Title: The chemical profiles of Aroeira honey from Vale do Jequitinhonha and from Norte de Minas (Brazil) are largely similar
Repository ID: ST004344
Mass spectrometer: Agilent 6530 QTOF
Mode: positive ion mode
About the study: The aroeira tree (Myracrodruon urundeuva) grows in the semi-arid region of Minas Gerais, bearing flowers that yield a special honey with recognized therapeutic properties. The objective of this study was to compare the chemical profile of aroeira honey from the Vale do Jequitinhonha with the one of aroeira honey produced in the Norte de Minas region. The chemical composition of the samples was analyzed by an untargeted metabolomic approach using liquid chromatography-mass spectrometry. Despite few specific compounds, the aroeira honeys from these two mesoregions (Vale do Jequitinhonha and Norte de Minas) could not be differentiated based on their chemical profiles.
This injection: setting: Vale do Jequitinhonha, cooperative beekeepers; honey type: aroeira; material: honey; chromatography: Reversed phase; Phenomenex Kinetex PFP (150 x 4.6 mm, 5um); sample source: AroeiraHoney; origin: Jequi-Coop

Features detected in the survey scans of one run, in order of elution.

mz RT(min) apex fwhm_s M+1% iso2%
314.100 9.69 1.3e3 3 - -
284.112 9.70 2.5e3 34 - -
162.056 9.70 2.1e3 4 - -
263.120 9.70 1.7e3 4 - -
126.092 9.71 1.2e3 5 - -
141.091 9.71 1.1e3 4 - -
548.202 9.71 1.0e3 8 - -
211.131 9.73 2.1e3 6 - -
261.126 9.73 1.7e3 11 - -
123.045 9.73 1.7e3 6 - -
341.269 9.73 1.4e3 14 - -
105.035 9.73 1.1e3 4 - -
363.200 9.73 1.0e3 7 - -
391.285 9.74 2.6e3 67 - -
303.141 9.74 1.8e3 12 - -
126.968 9.74 1.4e3 7 - -
513.158 9.75 4.3e3 4 38 -
345.153 9.75 1.8e3 5 - -
127.073 9.75 1.4e3 41 - -
271.088 9.75 1.3e3 3 - -
144.101 9.75 1.0e3 10 - -
289.124 9.75 9.9e2 6 - -
123.080 9.76 1.2e3 6 - -
382.149 9.76 1.1e3 13 - -
126.949 9.76 1.1e3 14 - -
253.105 9.76 2.9e3 3 - -
533.222 9.76 1.1e3 5 - -
171.055 9.77 2.5e3 4 - -
116.070 9.77 1.2e3 4 - -
549.209 9.77 1.1e3 8 - -
393.297 9.78 2.6e3 32 - -
329.173 9.78 2.0e3 13 - -
415.257 9.78 2.0e3 7 - -
363.110 9.78 1.4e3 4 - -
249.113 9.78 1.2e3 4 - -
267.119 9.78 1.2e3 5 - -
186.152 9.78 9.8e2 4 - -
331.128 9.79 2.7e3 14 - -
123.098 9.79 2.7e3 13 - -
432.282 9.79 2.5e3 4 - -
149.057 9.79 2.0e3 10 - -
415.254 9.79 1.9e3 3 - -
122.069 9.79 1.6e3 4 - -
225.104 9.79 1.5e3 3 - -
349.138 9.79 1.3e3 13 - -
133.064 9.79 1.1e3 7 - -
234.146 9.79 1.0e3 8 - -
216.124 9.80 1.3e3 19 - -
289.129 9.80 1.2e3 4 - -
123.115 9.80 9.8e2 3 - -
195.091 9.81 2.9e3 4 - -
311.113 9.81 2.8e3 7 - -
293.101 9.81 2.1e3 5 - -
167.068 9.81 1.3e3 4 - -
121.095 9.81 1.1e3 4 - -
324.135 9.82 3.1e3 3 - -
367.077 9.82 2.9e3 6 38 -
445.793 9.82 2.0e3 10 36 -
215.124 9.82 2.0e3 4 - -
160.076 9.82 1.2e3 3 - -
162.111 9.82 1.0e3 4 - -
229.096 9.82 1.3e3 7 - -
273.181 9.82 1.1e3 6 - -
128.106 9.82 1.0e3 4 - -
313.180 9.83 1.2e3 6 - -
312.116 9.83 1.1e3 3 - -
140.957 9.83 1.0e3 5 - -
130.028 9.83 9.8e2 9 - -
109.066 9.84 1.1e3 3 - -
234.150 9.84 1.0e3 17 - -
336.108 9.84 1.0e3 7 - -
357.152 9.85 1.6e3 4 - -
221.116 9.85 1.3e3 7 - -
111.044 9.85 1.2e3 22 - -
217.105 9.85 1.1e3 16 - -
227.116 9.86 1.3e3 3 - -
335.095 9.86 1.3e3 9 - -
167.034 9.86 1.2e3 21 - -
128.070 9.86 1.2e3 6 - -
273.122 9.87 3.2e3 5 - -
227.122 9.87 1.6e3 4 - -
161.061 9.87 1.5e3 12 - -
451.215 9.87 2.5e3 3 - -
304.118 9.87 1.5e3 16 - -
279.159 9.87 1.3e3 15 - -
123.115 9.87 1.2e3 3 - -
273.095 9.87 1.1e3 4 - -
361.117 9.88 1.7e3 5 - -
323.110 9.88 1.7e3 5 - -
293.127 9.88 1.5e3 3 - -
153.138 9.88 1.1e3 20 - -
158.095 9.88 1.0e3 8 - -
477.822 9.88 9.9e2 24 - -
419.316 9.89 1.5e3 7 - -
141.956 9.89 1.2e3 4 - -
233.135 9.89 1.1e3 4 - -
265.022 9.90 1.5e3 3 - -
172.039 9.90 1.4e3 5 - -
107.050 9.90 1.2e3 10 - -
237.103 9.90 9.9e2 5 - -
121.101 9.91 1.9e3 12 - -
163.113 9.91 1.6e3 8 - -
272.129 9.91 1.2e3 4 - -
262.111 9.91 1.1e3 13 - -
355.196 9.91 1.1e3 3 - -
116.107 9.91 1.1e3 18 - -
110.068 9.91 1.1e3 6 - -
145.102 9.92 1.7e3 4 - -
251.092 9.92 1.6e3 6 - -
145.099 9.92 1.7e3 7 - -
119.086 9.92 1.6e3 8 - -
201.124 9.92 1.3e3 13 - -
141.054 9.92 1.3e3 3 - -
153.055 9.92 1.2e3 6 - -
125.058 9.92 1.2e3 6 - -
147.080 9.92 1.1e3 7 - -
165.090 9.92 1.1e3 6 - -
305.158 9.92 1.0e3 6 - -
372.221 9.92 1.0e3 7 - -
167.107 9.93 2.6e3 4 - -
142.123 9.93 2.4e3 5 - -
297.096 9.93 1.6e3 6 - -
129.103 9.93 1.5e3 8 - -
125.096 9.93 1.3e3 6 - -
183.102 9.93 1.3e3 11 - -
281.047 9.93 1.1e3 5 - -
167.068 9.93 1.0e3 7 - -
109.078 9.93 9.9e2 6 - -
247.066 9.93 9.8e2 4 - -
153.091 9.93 9.8e2 5 - -
271.094 9.93 9.8e2 7 - -
135.044 9.94 4.3e3 6 - -
352.213 9.94 1.4e3 4 - -
132.082 9.94 9.9e2 11 - -
304.177 9.95 3.5e3 4 - -
547.201 9.95 3.0e3 6 - -
227.130 9.95 2.2e3 3 - -
107.086 9.95 2.0e3 7 - -
116.976 9.95 1.8e3 50 - -
161.059 9.95 1.7e3 4 - -
126.949 9.95 1.4e3 4 - -
465.195 9.95 1.3e3 5 - -
210.116 9.95 1.2e3 6 - -
136.079 9.95 1.0e3 5 - -
170.119 9.96 1.2e3 4 - -
137.095 9.96 1.1e3 8 - -
360.105 9.97 2.2e3 5 - -
269.129 9.97 1.3e3 5 - -
267.114 9.98 2.7e3 4 21 -
215.125 9.98 1.4e3 21 - -
518.168 9.98 1.1e3 6 - -
324.125 9.98 2.6e3 5 - -
265.025 9.98 1.7e3 22 - -
266.118 9.98 1.6e3 4 - -
391.157 9.98 1.2e3 7 - -
158.060 9.99 2.6e3 6 - -
241.946 9.99 2.0e3 16 - -
226.145 9.99 1.6e3 7 - -
161.062 9.99 1.5e3 3 - -
110.070 9.99 1.3e3 23 - -
160.075 9.99 1.1e3 4 - -
111.090 9.99 1.1e3 7 - -
309.124 10.00 3.2e3 4 30 -
307.144 10.00 2.4e3 6 - -
186.149 10.00 1.4e3 10 - -
116.931 10.00 1.4e3 10 - -
158.097 10.00 1.3e3 7 - -
194.118 10.00 1.3e3 8 - -
399.151 10.00 1.3e3 3 - -
217.107 10.00 1.3e3 3 - -
384.157 10.00 1.3e3 5 - -
149.063 10.00 1.2e3 5 - -
226.141 10.00 1.2e3 5 - -
114.948 10.00 9.8e2 7 - -
347.123 10.01 2.3e3 21 - -
289.164 10.03 1.5e3 12 - -
223.062 10.03 1.1e3 28 - -
323.109 10.03 1.4e3 6 - -
184.111 10.03 1.0e3 16 - -
393.103 10.03 1.0e3 3 - -
261.126 10.04 1.4e3 4 - -
308.144 10.04 1.4e3 6 - -
348.107 10.05 1.3e3 16 - -
371.125 10.05 1.1e3 3 - -
262.106 10.05 1.0e3 8 - -
179.071 10.06 2.8e3 5 - -
126.968 10.06 1.4e3 15 - -
123.116 10.06 1.1e3 12 - -
216.978 10.06 1.0e3 22 - -
147.045 10.06 9.9e2 5 - -
155.034 10.07 1.9e3 3 - -
373.039 10.07 1.0e3 6 - -
387.165 10.07 1.0e3 4 - -
151.075 10.07 1.0e3 4 - -
133.065 10.08 1.9e3 6 - -
441.296 10.08 1.5e3 10 - -
383.153 10.08 1.1e3 8 - -
209.114 10.09 2.6e3 5 25 -
151.111 10.09 1.7e3 7 - -
255.109 10.09 1.6e3 4 - -
